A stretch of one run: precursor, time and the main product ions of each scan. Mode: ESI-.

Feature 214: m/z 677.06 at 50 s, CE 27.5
221.03;39,
340.94;364,
424.88;123,
484.86;40,
503.01;999

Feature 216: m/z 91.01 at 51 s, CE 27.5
58.94;64,
70.93;72,
88.92;37,
90.95;999

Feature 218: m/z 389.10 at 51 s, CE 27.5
164.92;478,
285.02;346,
328.05;161,
372.04;999

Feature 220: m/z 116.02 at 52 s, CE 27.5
116.10;999

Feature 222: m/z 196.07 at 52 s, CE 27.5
110.09;57,
128.92;38,
134.03;314,
152.03;45,
153.95;999,
165.00;143,
177.10;32,
177.98;143

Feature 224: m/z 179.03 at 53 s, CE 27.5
76.96;27,
134.03;13,
134.85;32,
136.03;409,
136.92;34,
142.94;50,
149.96;45,
150.87;128,
161.02;130,
178.94;999

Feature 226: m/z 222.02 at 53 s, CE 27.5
63.87;55,
78.98;828,
141.88;84,
178.12;47,
180.05;999,
204.03;42

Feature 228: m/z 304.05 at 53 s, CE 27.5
110.03;999,
176.01;61,
192.95;58,
205.90;172,
224.03;132,
261.11;44

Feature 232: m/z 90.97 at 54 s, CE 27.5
58.94;58,
70.87;95,
88.97;40,
90.95;999

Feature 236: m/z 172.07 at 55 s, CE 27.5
86.01;41,
110.11;82,
111.81;39,
126.03;69,
127.13;70,
128.10;140,
129.96;681,
153.98;999,
154.94;125

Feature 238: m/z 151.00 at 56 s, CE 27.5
107.91;39,
150.93;999

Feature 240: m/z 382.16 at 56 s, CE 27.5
114.85;56,
134.00;138,
206.04;999,
206.99;86,
232.05;34,
250.03;302,
266.07;119,
364.07;46

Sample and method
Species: Rattus norvegicus
Mass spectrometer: Thermo Q Exactive Orbitrap
Method: negative mode, reversed phase C18-PFP
Material: brain tissue
Sample: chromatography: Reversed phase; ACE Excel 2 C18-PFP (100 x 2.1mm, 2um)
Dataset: Cocaine administration and withdrawal
Repository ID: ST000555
